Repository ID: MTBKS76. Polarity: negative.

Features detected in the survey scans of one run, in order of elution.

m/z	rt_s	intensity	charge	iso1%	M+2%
1268.591	1790	3.6e3	1	64	-
831.352	1790	2.9e3	2	57	-
339.901	1790	2.5e3	-	-	-
656.797	1790	2.4e3	-	-	-
497.167	1790	2.1e3	-	-	-
221.963	1790	1.6e3	-	-	-
248.961	1790	1.3e3	-	-	-
657.299	1792	4.9e3	2	48	-
1304.567	1792	3.2e3	1	97	54
937.266	1792	2.2e3	1	53	-
1092.529	1792	1.8e3	1	53	-
457.209	1792	1.8e3	-	-	-
437.667	1792	1.7e3	-	-	-
1011.305	1792	1.2e3	-	-	-
1050.299	1792	1.0e3	-	-	-
887.249	1794	1.7e3	-	-	-
755.206	1794	1.5e3	-	-	-
841.241	1794	1.4e3	-	-	-
725.306	1794	1.4e3	-	-	-
593.282	1797	1.3e3	-	-	-
1152.551	1800	5.8e3	1	53	18
1124.556	1800	1.2e3	-	-	-
591.059	1800	1.1e3	-	-	-
418.905	1803	1.2e3	-	-	-
947.456	1806	1.2e3	-	-	-
971.310	1808	4.0e3	1	43	-
913.267	1808	3.4e3	1	46	-
567.210	1808	2.9e3	1	35	-
723.246	1811	1.4e3	-	-	-
549.199	1811	1.2e3	-	-	-
589.163	1814	3.0e3	1	27	55
627.325	1814	2.2e3	-	-	-
429.178	1814	1.4e3	-	-	-
207.600	1814	1.2e3	-	-	-
426.135	1814	1.1e3	-	-	-
109.481	1814	1.1e3	-	-	-
483.186	1817	4.1e3	1	16	-
861.214	1817	3.3e3	1	37	-
718.301	1817	1.5e3	-	-	-
878.339	1817	1.1e3	-	-	-
289.950	1817	1.0e3	-	-	-
1180.545	1820	4.7e3	1	57	-
485.165	1820	2.7e3	-	-	-
350.161	1820	1.4e3	-	-	-
1286.519	1820	1.2e3	-	-	-
1083.326	1820	1.1e3	1	55	-
417.177	1822	8.6e3	1	19	-
1320.661	1822	1.4e3	-	-	-
637.148	1822	1.4e3	-	-	-
830.219	1825	6.5e3	1	43	-
1220.540	1825	5.2e3	1	64	-
397.154	1825	3.1e3	-	-	-
1142.521	1825	1.9e3	1	67	-
1328.516	1825	1.3e3	-	-	-
222.765	1825	1.3e3	-	-	-
373.187	1828	5.1e3	1	22	-
903.225	1828	4.5e3	1	39	-
395.112	1828	2.3e3	-	-	-
242.944	1828	1.9e3	-	-	-
641.211	1828	1.7e3	-	-	-
448.117	1828	1.3e3	-	-	-
1106.544	1828	1.3e3	-	-	-
1215.688	1828	1.0e3	-	-	-
911.249	1828	1.0e3	-	-	-
945.324	1828	9.7e2	-	-	-
374.201	1830	3.6e3	-	-	-
863.395	1830	2.0e3	-	-	-
350.918	1835	2.5e3	-	-	-
316.948	1835	1.4e3	-	-	-
683.060	1835	1.3e3	-	-	-
571.074	1835	1.3e3	-	-	-
492.152	1837	5.6e3	1	27	-
577.083	1837	2.1e3	-	-	-
531.077	1837	1.4e3	-	-	-
300.028	1837	1.3e3	-	-	-
231.545	1837	1.2e3	-	-	-
109.481	1837	1.1e3	-	-	-
579.137	1840	2.2e3	-	-	-
1345.636	1842	1.0e4	1	65	21
718.318	1842	1.0e4	2	78	-
1268.511	1842	6.8e3	1	67	88
207.060	1842	5.4e3	1	10	-
1048.538	1842	4.9e3	1	60	-
1084.514	1842	4.9e3	1	55	49
547.273	1842	4.7e3	2	53	-
1230.523	1842	3.2e3	1	45	-
947.453	1842	2.3e3	1	53	-
1224.505	1842	2.2e3	1	59	-
364.854	1842	2.1e3	3	69	-
1135.665	1842	2.1e3	1	70	64
1130.463	1842	2.0e3	1	47	-
625.144	1842	2.0e3	-	-	-
1391.641	1842	1.8e3	1	98	-
1111.541	1842	1.8e3	-	-	-
1152.503	1842	1.7e3	-	-	-
1128.465	1842	1.6e3	1	55	-
1138.572	1842	1.4e3	-	-	-
695.315	1842	1.3e3	-	-	-
1397.654	1842	1.3e3	-	-	-
1148.702	1845	3.6e3	-	-	-
